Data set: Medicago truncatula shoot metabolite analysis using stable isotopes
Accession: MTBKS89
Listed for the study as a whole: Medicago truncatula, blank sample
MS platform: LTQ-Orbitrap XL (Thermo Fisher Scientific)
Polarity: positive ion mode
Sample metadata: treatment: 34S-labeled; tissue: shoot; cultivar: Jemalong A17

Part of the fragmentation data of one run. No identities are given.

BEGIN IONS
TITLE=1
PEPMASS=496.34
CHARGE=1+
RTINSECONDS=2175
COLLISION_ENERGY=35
478.43 999
184.05 309
END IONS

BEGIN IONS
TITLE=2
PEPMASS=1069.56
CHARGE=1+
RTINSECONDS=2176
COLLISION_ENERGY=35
985.54 999
991.02 910
1052.46 809
968.07 538
500.59 412
922.74 362
604.35 361
984.75 357
1023.57 346
423.90 292
END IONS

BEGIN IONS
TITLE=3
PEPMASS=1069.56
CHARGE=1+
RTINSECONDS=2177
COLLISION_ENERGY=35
923.06 999
725.08 667
566.99 311
423.34 305
742.94 303
581.41 280
731.10 122
585.15 118
761.00 94
599.19 62
END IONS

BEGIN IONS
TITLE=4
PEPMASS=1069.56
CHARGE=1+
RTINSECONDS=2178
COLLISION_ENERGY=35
1026.35 999
984.69 806
820.72 382
1052.73 368
1021.23 303
496.42 252
391.21 228
1007.48 193
726.36 174
349.11 169
END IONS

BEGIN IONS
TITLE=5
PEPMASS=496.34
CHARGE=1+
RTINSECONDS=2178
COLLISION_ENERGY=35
478.38 999
184.12 301
END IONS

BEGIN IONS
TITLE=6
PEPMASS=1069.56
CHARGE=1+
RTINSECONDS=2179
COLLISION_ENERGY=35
923.04 999
725.08 632
567.02 342
423.38 319
581.38 287
743.18 271
731.17 142
742.48 122
585.20 120
761.01 84
END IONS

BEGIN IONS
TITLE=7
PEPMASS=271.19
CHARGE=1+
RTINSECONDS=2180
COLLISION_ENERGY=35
253.20 999
229.20 212
271.22 208
137.13 205
254.29 160
230.12 159
235.17 140
243.25 128
256.17 128
257.07 124
END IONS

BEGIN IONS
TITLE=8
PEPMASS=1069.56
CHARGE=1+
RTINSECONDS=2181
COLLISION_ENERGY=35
985.41 999
791.79 739
1037.77 614
908.47 586
844.48 554
893.35 539
868.24 538
599.30 522
518.06 492
562.72 466
END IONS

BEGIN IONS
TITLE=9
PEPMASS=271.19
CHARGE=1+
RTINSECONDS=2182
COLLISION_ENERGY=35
253.10 999
230.18 152
229.13 131
271.26 129
137.10 115
256.10 78
225.16 77
231.22 76
125.14 70
157.19 70
END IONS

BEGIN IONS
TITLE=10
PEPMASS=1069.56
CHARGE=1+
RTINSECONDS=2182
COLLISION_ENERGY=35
683.89 999
698.31 973
1025.67 824
425.56 522
566.89 518
1023.29 466
906.88 428
984.84 397
507.01 365
450.84 247
END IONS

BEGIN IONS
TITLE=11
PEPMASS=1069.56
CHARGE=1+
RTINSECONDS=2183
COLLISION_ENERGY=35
1034.27 999
985.45 991
994.32 716
1052.55 700
900.57 597
1026.59 558
963.87 538
941.80 520
729.50 471
929.50 469
END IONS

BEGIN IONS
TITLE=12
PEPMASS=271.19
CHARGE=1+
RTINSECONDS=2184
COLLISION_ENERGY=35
253.17 999
230.34 268
271.29 253
254.21 251
225.17 140
211.21 134
226.80 130
242.12 83
119.01 73
137.05 73
END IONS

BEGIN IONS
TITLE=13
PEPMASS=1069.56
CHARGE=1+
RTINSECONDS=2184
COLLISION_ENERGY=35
1025.58 999
949.92 934
404.58 623
853.33 536
1032.70 527
1052.91 493
449.30 419
609.51 413
903.48 396
1050.70 388
END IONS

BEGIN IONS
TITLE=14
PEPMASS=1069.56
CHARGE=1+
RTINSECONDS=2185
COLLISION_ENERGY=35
1038.59 999
1004.91 856
939.60 732
712.34 536
908.73 532
922.94 507
1052.07 483
1024.13 448
924.12 397
1007.47 326
END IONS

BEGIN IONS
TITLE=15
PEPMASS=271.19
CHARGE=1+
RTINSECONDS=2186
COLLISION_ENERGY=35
253.21 999
230.27 287
213.20 252
231.23 219
271.17 192
254.32 180
235.47 172
229.19 132
157.07 119
211.13 117
END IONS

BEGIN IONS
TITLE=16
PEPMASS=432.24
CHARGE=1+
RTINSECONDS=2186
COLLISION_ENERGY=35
387.15 999
281.16 84
369.31 58
267.12 47
263.13 31
END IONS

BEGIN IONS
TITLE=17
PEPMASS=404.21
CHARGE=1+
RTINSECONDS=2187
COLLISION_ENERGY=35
387.07 999
END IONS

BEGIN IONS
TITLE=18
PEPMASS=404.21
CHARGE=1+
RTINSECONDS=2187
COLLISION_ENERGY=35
387.05 999
END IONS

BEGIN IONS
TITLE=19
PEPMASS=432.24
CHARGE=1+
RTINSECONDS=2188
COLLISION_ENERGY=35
387.19 999
281.20 96
369.38 49
267.23 33
263.22 29
END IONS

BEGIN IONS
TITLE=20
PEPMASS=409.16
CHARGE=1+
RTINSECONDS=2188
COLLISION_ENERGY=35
289.22 999
358.36 172
391.33 103
379.39 102
390.41 81
349.04 64
245.34 47
351.47 29
290.27 26
296.34 23
END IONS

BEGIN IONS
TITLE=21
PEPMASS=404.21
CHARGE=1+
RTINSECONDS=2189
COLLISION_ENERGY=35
387.09 999
END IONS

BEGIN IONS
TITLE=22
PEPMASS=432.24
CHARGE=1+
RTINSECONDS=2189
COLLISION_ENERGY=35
387.20 999
281.13 83
369.24 79
267.13 48
263.11 29
265.25 21
END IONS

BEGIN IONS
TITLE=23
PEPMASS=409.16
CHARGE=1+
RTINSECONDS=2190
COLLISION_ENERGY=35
289.19 999
390.61 104
379.37 103
391.57 86
348.90 74
351.31 37
345.40 24
229.06 24
377.83 22
END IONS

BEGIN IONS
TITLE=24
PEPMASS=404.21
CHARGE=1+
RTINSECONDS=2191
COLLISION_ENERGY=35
387.09 999
END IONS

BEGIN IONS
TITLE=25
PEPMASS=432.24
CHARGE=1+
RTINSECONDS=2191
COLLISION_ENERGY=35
387.11 999
281.19 100
369.29 68
267.12 49
263.18 33
END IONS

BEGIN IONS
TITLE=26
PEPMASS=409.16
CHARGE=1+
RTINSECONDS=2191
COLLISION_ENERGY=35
289.10 999
379.33 87
358.33 78
390.99 78
290.19 43
391.59 41
245.28 34
348.00 29
365.48 25
217.09 22
END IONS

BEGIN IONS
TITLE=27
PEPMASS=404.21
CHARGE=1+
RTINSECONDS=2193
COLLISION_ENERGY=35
387.10 999
END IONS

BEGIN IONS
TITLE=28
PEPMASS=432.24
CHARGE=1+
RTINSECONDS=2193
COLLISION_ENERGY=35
387.19 999
281.17 91
369.27 63
267.20 53
263.09 32
END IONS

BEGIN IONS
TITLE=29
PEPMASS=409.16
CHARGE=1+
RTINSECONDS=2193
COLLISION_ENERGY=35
289.22 999
379.31 93
390.87 69
349.22 50
245.15 49
345.10 41
358.33 39
348.28 37
351.41 30
409.45 28
END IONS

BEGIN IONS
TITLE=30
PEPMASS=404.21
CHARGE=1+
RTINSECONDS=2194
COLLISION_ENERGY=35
387.11 999
END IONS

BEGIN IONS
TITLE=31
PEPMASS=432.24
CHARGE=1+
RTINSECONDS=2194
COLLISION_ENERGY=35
387.16 999
281.15 81
369.35 67
267.23 48
263.06 30
265.23 20
END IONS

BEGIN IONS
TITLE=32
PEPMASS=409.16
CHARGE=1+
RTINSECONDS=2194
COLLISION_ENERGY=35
289.19 999
391.24 95
379.33 61
358.31 51
348.29 51
390.53 49
349.21 36
351.83 22
259.33 21
290.41 21
END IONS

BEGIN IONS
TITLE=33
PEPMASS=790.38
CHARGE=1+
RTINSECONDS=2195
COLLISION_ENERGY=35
649.65 999
772.44 464
622.59 442
732.63 438
746.73 358
747.67 323
758.53 279
773.63 259
726.01 252
692.64 235
END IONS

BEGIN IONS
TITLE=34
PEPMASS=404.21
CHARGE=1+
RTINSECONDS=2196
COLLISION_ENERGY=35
387.04 999
END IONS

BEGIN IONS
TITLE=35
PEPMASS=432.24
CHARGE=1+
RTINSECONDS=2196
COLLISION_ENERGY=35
387.13 999
281.11 100
369.22 74
267.09 48
263.15 36
END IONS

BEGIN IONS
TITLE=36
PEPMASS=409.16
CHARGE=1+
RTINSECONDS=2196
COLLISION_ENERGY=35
289.19 999
379.38 93
391.29 68
390.41 65
348.11 54
229.17 47
351.31 32
349.51 24
245.31 23
END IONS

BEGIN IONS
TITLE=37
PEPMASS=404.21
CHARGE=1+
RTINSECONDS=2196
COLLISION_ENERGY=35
388.14 999
387.43 384
361.36 41
370.05 38
395.93 24
END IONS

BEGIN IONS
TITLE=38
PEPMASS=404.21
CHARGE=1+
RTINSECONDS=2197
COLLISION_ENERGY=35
387.13 999
END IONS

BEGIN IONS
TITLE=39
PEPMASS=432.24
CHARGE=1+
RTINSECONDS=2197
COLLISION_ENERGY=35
387.17 999
281.19 80
369.28 56
267.11 44
263.16 31
END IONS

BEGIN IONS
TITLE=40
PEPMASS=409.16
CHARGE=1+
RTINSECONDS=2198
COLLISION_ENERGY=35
289.19 999
379.28 141
391.30 116
390.53 56
290.10 38
245.16 35
349.39 34
168.93 33
136.80 26
338.01 23
END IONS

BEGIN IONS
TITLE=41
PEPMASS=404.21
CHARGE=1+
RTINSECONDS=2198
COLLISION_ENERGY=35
388.14 999
387.40 261
347.18 47
317.10 22
155.00 22
END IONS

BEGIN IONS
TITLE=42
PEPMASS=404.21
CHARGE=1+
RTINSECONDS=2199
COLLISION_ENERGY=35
387.12 999
386.45 105
388.06 21
END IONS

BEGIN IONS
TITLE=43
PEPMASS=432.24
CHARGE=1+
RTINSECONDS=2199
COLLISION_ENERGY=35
387.09 999
281.15 102
369.30 64
267.07 52
263.13 32
END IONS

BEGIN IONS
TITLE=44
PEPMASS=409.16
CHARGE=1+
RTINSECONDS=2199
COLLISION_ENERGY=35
289.26 999
391.50 131
390.62 69
379.40 66
349.32 62
295.09 55
169.11 48
400.33 44
348.33 38
225.13 31
END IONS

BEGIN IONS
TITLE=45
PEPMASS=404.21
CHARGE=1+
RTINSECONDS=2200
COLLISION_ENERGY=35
388.23 999
387.43 322
317.28 38
235.20 29
327.82 29
344.80 28
346.68 26
359.36 25
149.09 25
370.43 25
END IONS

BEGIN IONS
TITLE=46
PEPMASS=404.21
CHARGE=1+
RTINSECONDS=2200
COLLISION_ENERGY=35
387.09 999
END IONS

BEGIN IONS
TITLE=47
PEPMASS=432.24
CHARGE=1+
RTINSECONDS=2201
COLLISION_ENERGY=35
387.15 999
281.18 85
369.34 60
267.07 47
263.14 29
END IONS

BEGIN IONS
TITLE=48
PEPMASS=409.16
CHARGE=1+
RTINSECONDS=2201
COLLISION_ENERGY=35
289.24 999
391.46 141
390.45 110
349.30 89
379.23 65
348.36 48
245.29 48
335.36 41
321.40 34
320.67 29
END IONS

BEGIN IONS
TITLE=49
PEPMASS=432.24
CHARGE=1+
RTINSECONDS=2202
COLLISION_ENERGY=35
387.15 999
388.14 139
281.20 91
369.19 64
267.05 42
263.15 34
END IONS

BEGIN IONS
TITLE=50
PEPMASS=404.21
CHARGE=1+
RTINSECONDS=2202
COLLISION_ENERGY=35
387.11 999
341.34 30
END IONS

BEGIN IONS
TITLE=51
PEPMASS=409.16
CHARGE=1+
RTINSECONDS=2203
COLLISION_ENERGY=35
289.18 999
390.40 313
391.39 289
349.16 131
351.30 81
379.18 71
335.37 69
321.20 64
283.41 56
284.34 55
END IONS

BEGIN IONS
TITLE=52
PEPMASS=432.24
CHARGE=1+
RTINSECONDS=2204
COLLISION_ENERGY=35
387.10 999
281.18 109
369.34 61
267.16 48
263.17 37
END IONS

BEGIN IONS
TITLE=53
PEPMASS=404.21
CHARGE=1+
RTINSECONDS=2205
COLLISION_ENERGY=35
387.12 999
341.37 49
END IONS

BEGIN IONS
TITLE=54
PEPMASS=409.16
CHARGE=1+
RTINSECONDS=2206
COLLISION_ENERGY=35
289.20 999
390.64 423
391.35 372
349.39 237
295.31 128
351.32 120
279.39 79
290.27 74
309.26 71
321.39 58
END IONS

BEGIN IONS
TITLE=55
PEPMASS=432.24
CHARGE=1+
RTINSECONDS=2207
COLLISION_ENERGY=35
387.18 999
281.08 82
369.25 69
263.14 42
267.19 41
END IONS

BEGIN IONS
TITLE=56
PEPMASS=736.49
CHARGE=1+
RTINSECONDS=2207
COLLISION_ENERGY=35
595.47 999
END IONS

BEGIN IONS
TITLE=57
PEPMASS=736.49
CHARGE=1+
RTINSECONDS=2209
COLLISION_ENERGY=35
595.43 999
END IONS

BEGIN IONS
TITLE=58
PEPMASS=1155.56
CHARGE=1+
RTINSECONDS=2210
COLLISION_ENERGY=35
1074.52 999
841.59 272
946.51 259
1095.56 248
991.50 247
845.50 215
1073.39 166
838.58 143
1092.60 132
899.70 128
END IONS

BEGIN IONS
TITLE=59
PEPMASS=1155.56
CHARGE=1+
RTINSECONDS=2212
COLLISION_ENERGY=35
1074.64 999
852.07 744
422.12 572
991.52 542
688.55 475
774.28 452
853.11 388
1097.58 383
1123.52 360
913.98 356
END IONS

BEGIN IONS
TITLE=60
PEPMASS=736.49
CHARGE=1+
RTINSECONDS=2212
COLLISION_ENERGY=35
595.48 999
END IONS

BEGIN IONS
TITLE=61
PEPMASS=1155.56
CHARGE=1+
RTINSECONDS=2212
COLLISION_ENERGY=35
1120.66 999
1110.70 874
1000.38 763
1071.18 695
769.37 654
1093.49 621
992.64 595
847.31 545
1098.48 452
1075.50 429
END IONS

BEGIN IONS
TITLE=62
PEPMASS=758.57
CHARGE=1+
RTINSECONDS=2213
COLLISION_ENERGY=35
715.34 999
496.45 676
617.54 584
616.77 435
502.43 403
615.67 370
437.48 323
739.62 317
716.31 309
723.14 267
END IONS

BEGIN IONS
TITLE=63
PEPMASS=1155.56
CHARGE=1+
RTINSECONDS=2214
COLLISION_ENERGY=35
1098.21 999
1074.65 393
991.57 375
780.03 323
1011.56 294
398.27 282
1095.79 278
923.53 263
767.35 260
992.83 251
END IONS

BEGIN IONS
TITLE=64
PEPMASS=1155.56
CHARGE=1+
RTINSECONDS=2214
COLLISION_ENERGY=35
650.06 999
1096.21 885
1120.32 509
1136.72 429
492.30 352
1009.34 350
992.70 345
692.58 300
872.96 285
952.68 221
END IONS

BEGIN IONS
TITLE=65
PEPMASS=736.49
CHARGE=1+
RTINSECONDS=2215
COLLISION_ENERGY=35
595.45 999
END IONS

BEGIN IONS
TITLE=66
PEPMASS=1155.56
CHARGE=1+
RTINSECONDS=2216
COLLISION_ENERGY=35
799.14 999
725.18 908
817.12 706
423.35 652
742.89 638
585.22 601
567.02 454
993.09 439
581.36 398
975.21 379
END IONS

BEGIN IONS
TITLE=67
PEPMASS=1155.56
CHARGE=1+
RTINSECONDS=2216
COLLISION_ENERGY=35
993.85 999
812.89 869
992.88 734
1099.48 559
509.44 475
1137.45 441
1110.21 417
1093.78 370
711.98 341
1008.75 218
END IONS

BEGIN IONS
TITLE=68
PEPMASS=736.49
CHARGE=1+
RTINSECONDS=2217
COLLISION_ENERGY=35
595.48 999
END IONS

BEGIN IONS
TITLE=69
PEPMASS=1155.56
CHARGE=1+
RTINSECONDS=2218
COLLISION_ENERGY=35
725.13 999
799.37 950
817.05 917
585.04 740
423.44 721
743.04 690
581.37 606
567.04 565
923.20 480
993.05 450
END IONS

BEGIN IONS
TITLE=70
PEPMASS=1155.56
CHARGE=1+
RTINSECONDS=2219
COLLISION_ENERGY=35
993.02 999
1095.55 682
1098.46 503
1096.61 402
1075.38 399
1124.37 377
1070.99 263
847.15 236
739.53 234
1052.71 220
END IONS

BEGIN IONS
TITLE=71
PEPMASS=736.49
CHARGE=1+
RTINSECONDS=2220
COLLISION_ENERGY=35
595.44 999
END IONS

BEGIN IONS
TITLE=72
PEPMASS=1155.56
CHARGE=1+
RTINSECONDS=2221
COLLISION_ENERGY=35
725.12 999
799.20 929
817.05 815
923.07 737
423.39 686
585.05 671
581.40 577
743.02 526
567.11 513
975.13 252
END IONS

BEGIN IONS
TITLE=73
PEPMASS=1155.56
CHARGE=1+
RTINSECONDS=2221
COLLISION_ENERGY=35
991.21 999
1138.62 889
1083.27 692
1135.27 652
1098.98 560
508.32 547
1029.26 536
1111.49 445
1096.58 434
992.82 398
END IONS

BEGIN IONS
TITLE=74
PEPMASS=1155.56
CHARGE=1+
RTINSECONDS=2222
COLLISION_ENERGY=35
1094.13 999
1097.37 647
608.49 628
991.56 580
679.21 531
1075.42 492
862.78 481
761.25 449
1010.32 422
1048.84 401
END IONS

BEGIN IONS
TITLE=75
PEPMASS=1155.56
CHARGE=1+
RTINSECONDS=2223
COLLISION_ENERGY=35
923.06 999
725.15 982
799.37 868
817.20 837
423.41 760
581.36 629
585.16 572
567.28 457
743.05 433
993.11 309
END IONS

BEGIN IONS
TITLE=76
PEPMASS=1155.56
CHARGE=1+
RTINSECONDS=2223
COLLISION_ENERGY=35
1112.26 999
1096.67 975
685.73 907
629.61 841
825.67 764
567.09 740
799.22 728
817.41 727
997.39 727
1093.24 722
END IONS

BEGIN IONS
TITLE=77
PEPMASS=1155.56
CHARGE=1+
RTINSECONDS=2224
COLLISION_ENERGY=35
1050.70 999
1135.79 940
535.72 774
1019.28 738
1106.82 553
796.77 364
956.91 340
1097.46 325
1139.96 262
987.11 249
END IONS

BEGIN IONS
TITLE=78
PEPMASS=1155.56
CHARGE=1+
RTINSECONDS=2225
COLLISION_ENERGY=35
799.25 999
725.10 948
923.26 947
817.02 799
585.03 763
423.37 743
566.97 634
742.97 539
581.37 500
992.98 305
END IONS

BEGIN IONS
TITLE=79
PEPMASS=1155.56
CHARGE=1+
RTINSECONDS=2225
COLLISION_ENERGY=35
725.05 999
799.25 771
1012.63 520
923.10 516
567.02 475
974.87 454
581.48 409
743.49 352
423.42 348
817.09 325
END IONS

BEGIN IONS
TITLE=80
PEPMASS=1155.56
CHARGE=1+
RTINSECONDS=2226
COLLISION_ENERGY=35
1013.74 999
907.54 420
1057.46 410
1113.70 355
805.87 316
1011.19 288
1095.28 227
771.50 203
1054.07 196
1029.25 184
END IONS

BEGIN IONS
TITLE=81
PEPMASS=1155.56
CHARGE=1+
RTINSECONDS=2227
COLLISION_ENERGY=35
799.17 999
817.06 816
923.06 719
725.27 705
423.45 565
585.15 492
581.49 455
742.91 434
567.19 429
992.91 273
END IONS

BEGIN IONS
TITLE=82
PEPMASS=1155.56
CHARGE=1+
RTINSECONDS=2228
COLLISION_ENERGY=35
923.14 999
799.04 968
423.37 821
992.97 790
1093.05 750
742.95 728
816.83 716
581.49 551
975.24 516
1136.71 393
END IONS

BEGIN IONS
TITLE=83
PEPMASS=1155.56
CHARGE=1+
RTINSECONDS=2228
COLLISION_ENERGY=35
1083.92 999
781.22 902
839.69 585
485.45 560
962.34 446
1095.63 398
969.73 367
801.35 309
758.40 290
1013.67 214
END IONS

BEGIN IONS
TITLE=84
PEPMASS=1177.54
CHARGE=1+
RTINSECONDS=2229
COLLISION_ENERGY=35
1133.58 999
945.56 526
593.28 261
549.35 88
1091.49 48
783.54 45
417.28 43
575.28 40
487.34 32
531.26 29
END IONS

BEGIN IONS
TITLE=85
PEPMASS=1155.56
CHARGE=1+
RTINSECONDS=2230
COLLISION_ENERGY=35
799.20 999
725.23 720
423.34 622
817.10 607
923.22 592
581.46 419
567.04 401
585.17 391
743.06 386
993.01 250
END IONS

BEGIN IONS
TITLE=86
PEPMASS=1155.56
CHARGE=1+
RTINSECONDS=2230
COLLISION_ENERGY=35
923.13 999
725.25 875
799.20 691
585.15 497
992.54 417
1093.16 358
817.57 317
1012.85 266
423.20 259
1056.51 228
END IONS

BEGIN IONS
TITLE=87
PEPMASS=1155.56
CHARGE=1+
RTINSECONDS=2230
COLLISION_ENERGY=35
1016.52 999
639.51 851
392.29 740
1072.36 712
780.40 523
1112.70 499
993.65 450
819.39 247
1021.65 212
859.59 151
END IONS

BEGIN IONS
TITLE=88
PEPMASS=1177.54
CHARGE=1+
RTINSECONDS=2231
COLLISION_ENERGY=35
1133.69 999
945.50 640
593.18 294
549.33 107
1133.04 79
1091.55 65
783.50 45
417.14 43
487.26 41
373.29 39
END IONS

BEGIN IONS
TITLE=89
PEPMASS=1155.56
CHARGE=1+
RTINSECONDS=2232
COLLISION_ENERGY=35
799.19 999
817.08 809
923.21 809
725.11 681
585.06 639
423.33 528
581.39 462
567.14 422
742.96 407
974.99 280
END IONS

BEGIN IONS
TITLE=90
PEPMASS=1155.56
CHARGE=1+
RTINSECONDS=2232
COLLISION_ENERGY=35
799.23 999
1012.61 866
1095.49 789
725.26 667
847.68 494
991.27 488
743.13 456
1056.60 400
1052.49 394
992.84 387
END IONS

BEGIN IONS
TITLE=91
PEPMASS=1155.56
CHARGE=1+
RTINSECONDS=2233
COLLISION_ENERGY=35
1093.43 999
993.52 974
1072.20 696
950.56 612
1016.59 516
340.26 501
480.44 368
520.84 290
838.56 280
836.72 214
END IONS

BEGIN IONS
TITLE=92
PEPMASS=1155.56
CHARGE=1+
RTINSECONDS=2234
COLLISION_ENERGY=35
799.16 999
923.09 749
725.12 720
423.37 592
817.27 564
585.10 559
581.35 448
743.03 445
567.09 410
974.99 237
END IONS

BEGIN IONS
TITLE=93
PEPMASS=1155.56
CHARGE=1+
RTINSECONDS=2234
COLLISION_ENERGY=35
1096.46 999
1009.70 729
993.20 579
923.12 468
584.90 444
786.89 354
817.10 333
851.40 328
997.21 321
964.58 316
END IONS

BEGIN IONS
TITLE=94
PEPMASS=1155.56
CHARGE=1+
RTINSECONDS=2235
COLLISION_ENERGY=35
1077.65 999
1139.60 890
1097.80 775
1072.61 455
1013.50 356
981.74 356
907.63 296
901.64 281
993.41 217
861.29 148
END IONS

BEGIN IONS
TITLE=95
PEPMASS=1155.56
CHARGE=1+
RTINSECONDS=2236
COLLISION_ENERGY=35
799.16 999
923.13 902
817.14 851
725.22 814
423.33 678
585.07 569
581.31 510
567.11 436
743.06 352
975.15 239
END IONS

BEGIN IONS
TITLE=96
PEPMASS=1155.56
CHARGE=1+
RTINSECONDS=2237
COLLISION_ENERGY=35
1112.32 999
1093.96 564
498.50 444
1095.06 440
913.75 436
1069.88 399
1099.03 393
991.61 346
846.18 309
800.11 296
END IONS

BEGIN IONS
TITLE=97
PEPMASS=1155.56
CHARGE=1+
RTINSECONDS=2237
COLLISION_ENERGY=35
1120.80 999
1090.65 562
1094.48 559
1111.22 529
1139.73 483
972.36 411
993.86 344
1086.93 323
891.52 308
714.91 250
END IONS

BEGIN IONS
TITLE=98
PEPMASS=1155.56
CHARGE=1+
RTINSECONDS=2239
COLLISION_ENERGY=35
799.18 999
923.05 702
725.08 643
817.06 641
423.42 529
585.07 442
567.14 410
581.48 401
975.05 283
743.04 281
END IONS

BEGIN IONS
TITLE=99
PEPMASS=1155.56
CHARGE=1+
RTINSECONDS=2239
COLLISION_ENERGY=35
992.77 999
1099.48 898
600.21 848
793.74 757
1092.57 662
708.30 596
1088.70 489
909.51 462
1111.59 404
605.41 371
END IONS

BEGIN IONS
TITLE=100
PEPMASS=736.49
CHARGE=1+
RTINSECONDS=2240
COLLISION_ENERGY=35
595.48 999
END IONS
